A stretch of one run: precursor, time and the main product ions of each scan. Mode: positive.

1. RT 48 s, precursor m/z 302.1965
m/z;Intensität
302.198;100.0
255.149;17.3
202.107;20.0
199.176;21.3
173.025;20.0
145.102;19.3
139.054;19.3
123.122;18.7
109.067;17.3
107.092;16.7
103.096;17.3
102.091;54.7
95.088;27.3
88.033;17.3

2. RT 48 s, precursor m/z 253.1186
m/z;Intensität
253.119;100.0
237.106;19.3
235.136;18.6
229.937;18.6
212.129;19.3
210.123;18.6
209.082;19.3
205.128;26.4
205.093;17.1
187.032;21.4
159.083;30.7
130.112;16.4
111.115;16.4
107.084;19.3

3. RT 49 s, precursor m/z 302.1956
m/z;Intensität
302.198;100.0
285.275;13.2
284.986;10.0
221.063;13.2
209.008;12.3
202.107;10.9
194.114;15.5
184.116;10.5
183.104;10.9
162.081;11.4
145.086;13.2
123.122;25.5
111.115;11.4
102.090;28.2

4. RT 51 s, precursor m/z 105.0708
m/z;Intensität
105.405;6.4
105.354;6.4
105.090;22.1
105.071;100.0
105.035;22.1

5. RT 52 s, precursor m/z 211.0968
m/z;Intensität
195.105;19.8
195.080;19.8
194.127;16.4
177.090;14.7
176.156;19.0
167.132;17.2
154.086;16.4
150.076;30.2
149.058;100.0
133.100;16.4
121.040;25.9
114.094;20.7
105.036;29.3
101.060;16.4

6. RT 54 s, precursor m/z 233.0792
m/z;Intensität
233.075;100.0
217.097;18.5
215.091;12.7
199.128;13.4
199.086;21.0
197.079;17.2
179.113;14.0
158.009;21.0
139.075;20.4
131.975;15.9
129.090;18.5
125.096;11.5
122.100;17.8
101.058;21.0

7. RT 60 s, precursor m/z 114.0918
m/z;Intensität
114.091;100.0
87.041;11.6

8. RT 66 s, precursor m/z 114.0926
m/z;Intensität
114.090;100.0
97.065;14.4

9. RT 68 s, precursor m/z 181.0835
m/z;Intensität
181.081;100.0
165.099;22.3
165.055;22.3
163.111;25.9
138.060;20.5
129.978;17.9
129.962;17.0
123.047;31.2
99.040;28.6
93.053;20.5

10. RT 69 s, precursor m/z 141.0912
m/z;Intensität
141.088;100.0
137.859;15.5
125.058;20.0
124.084;16.4
104.973;23.6
98.068;29.1
97.064;35.4
84.958;17.3

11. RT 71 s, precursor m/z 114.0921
m/z;Intensität
114.090;100.0
96.080;11.9
86.089;6.3
86.061;7.9
78.975;9.5

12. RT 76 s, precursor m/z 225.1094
m/z;Intensität
225.110;100.0
206.073;54.0
183.112;23.8
167.094;33.3
114.091;96.8
95.084;55.6

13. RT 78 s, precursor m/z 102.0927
m/z;Intensität
102.091;100.0
84.947;20.5
83.058;20.5

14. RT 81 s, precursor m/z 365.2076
m/z;Intensität
363.217;14.1
251.101;30.7
251.056;13.0
229.095;14.1
207.066;15.6
206.099;59.9
205.096;100.0
188.069;57.3
167.073;18.8
147.059;15.1
144.080;17.2
117.094;17.2
115.060;15.6
101.061;14.6

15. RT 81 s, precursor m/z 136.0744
m/z;Intensität
136.073;100.0
91.057;14.4

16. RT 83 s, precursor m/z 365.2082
m/z;Intensität
348.164;15.2
251.131;10.8
250.167;12.6
223.046;12.6
206.105;14.8
205.097;56.1
205.050;10.8
189.078;16.6
188.070;100.0
184.099;10.3
183.103;11.7
167.091;13.9
160.097;14.4
146.058;12.1

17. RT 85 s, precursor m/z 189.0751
m/z;Intensität
189.077;50.9
175.032;40.0
171.076;40.0
170.056;54.5
160.917;52.7
158.082;45.5
146.065;52.7
144.080;100.0
109.065;49.1
97.102;56.4

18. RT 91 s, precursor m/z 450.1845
m/z;Intensität
421.128;23.3
392.221;18.3
338.109;35.0
337.106;100.0
335.190;24.2
335.055;21.7
293.128;30.8
293.063;20.0
291.198;21.7
289.142;20.0
186.164;20.8
176.103;24.2
173.153;20.0
114.090;18.3

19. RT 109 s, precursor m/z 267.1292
m/z;Intensität
267.127;100.0
265.168;25.6
253.098;32.9
249.128;24.4
233.069;24.4
231.134;42.7
231.046;34.1
226.252;23.2
224.127;13.4
208.119;32.9
131.068;28.0
112.955;30.5

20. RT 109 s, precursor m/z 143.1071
m/z;Intensität
143.109;100.0
127.075;23.2
125.095;37.2
125.080;18.3
97.104;15.2
91.053;16.5
85.043;11.0

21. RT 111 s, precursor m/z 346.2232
m/z;Intensität
346.223;100.0
327.226;11.9
293.228;11.9
246.143;19.8
233.080;15.0
202.096;11.9
183.112;13.2
175.117;12.8
172.131;13.7
161.094;14.5
124.118;16.7
123.140;11.5
123.120;13.2
102.091;48.9

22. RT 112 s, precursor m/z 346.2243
m/z;Intensität
346.224;100.0
327.134;7.8
233.080;17.5
229.123;9.1
206.096;12.3
175.121;15.2
149.059;10.7
137.054;11.7
136.072;9.7
127.939;11.0
123.122;10.0
103.097;11.7
102.091;39.8
102.028;10.0

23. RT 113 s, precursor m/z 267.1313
m/z;Intensität
267.131;100.0
265.142;15.2
255.057;23.4
251.120;20.9
250.155;15.8
249.129;16.5
245.084;18.4
214.091;15.8
211.028;27.2
207.104;27.2
206.090;15.8
155.092;17.7
130.049;22.2
93.062;17.7

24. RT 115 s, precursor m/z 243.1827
m/z;Intensität
243.183;62.1
225.106;17.6
207.140;27.8
202.108;20.4
202.033;29.6
184.175;16.7
183.114;22.2
173.061;30.6
167.065;15.7
165.090;38.9
145.047;19.4
123.115;21.3
102.092;100.0
102.077;26.9

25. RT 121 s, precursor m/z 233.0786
m/z;Intensität
233.078;100.0
217.106;7.6
216.124;9.4
216.054;17.7
215.123;21.2
214.135;13.5
200.102;15.9
199.092;24.1
185.008;14.7
180.031;15.9
179.113;21.8
153.104;15.3
109.055;10.0
108.090;14.1

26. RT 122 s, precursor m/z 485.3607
m/z;Intensität
485.358;100.0
424.296;8.4
416.042;8.4
302.195;19.3
285.136;9.8
262.960;9.2
255.120;8.4
225.127;9.8
184.165;8.2
136.037;9.8
128.113;9.8
112.087;8.7
103.095;8.4
102.093;24.7

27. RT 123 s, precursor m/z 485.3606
m/z;Intensität
485.359;100.0
443.879;12.0
323.108;14.7
302.197;18.5
283.177;11.6
283.153;14.7
259.045;15.8
231.164;12.0
225.110;12.0
220.059;17.8
184.171;21.2
160.099;12.0
107.086;10.8
102.093;47.9

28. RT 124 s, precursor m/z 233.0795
m/z;Intensität
233.078;100.0
221.082;18.9
217.138;19.7
210.060;13.4
200.945;15.7
194.966;22.0
169.079;12.6
162.083;22.8
157.102;18.1
155.066;18.1
154.116;29.9
139.040;19.7
120.078;18.9
101.061;22.8

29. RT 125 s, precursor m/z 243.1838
m/z;Intensität
243.181;74.1
224.101;17.9
196.058;18.5
183.105;17.9
158.985;19.1
155.112;16.7
132.094;18.5
123.118;38.9
118.031;26.5
102.093;100.0
102.058;19.8
99.045;19.8
93.073;21.6
86.100;22.8

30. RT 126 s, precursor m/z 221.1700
m/z;Intensität
221.172;100.0
206.963;20.2
203.082;15.3
187.059;17.7
178.086;21.0
160.120;23.4
155.107;24.2
141.124;18.5
136.135;12.9
124.120;46.8
123.118;52.4
120.085;15.3
103.095;19.4
102.092;56.4

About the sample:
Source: Homo sapiens
Instrument: maXis
Study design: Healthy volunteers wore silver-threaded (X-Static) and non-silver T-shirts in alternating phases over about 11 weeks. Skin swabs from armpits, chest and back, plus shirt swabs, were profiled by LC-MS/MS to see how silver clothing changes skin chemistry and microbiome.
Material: skin swab, upper back
Clinical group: healthy
Time: Week 11
Method: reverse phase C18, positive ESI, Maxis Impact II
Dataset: Lululemon clothes study
Tags: clothes, beauty
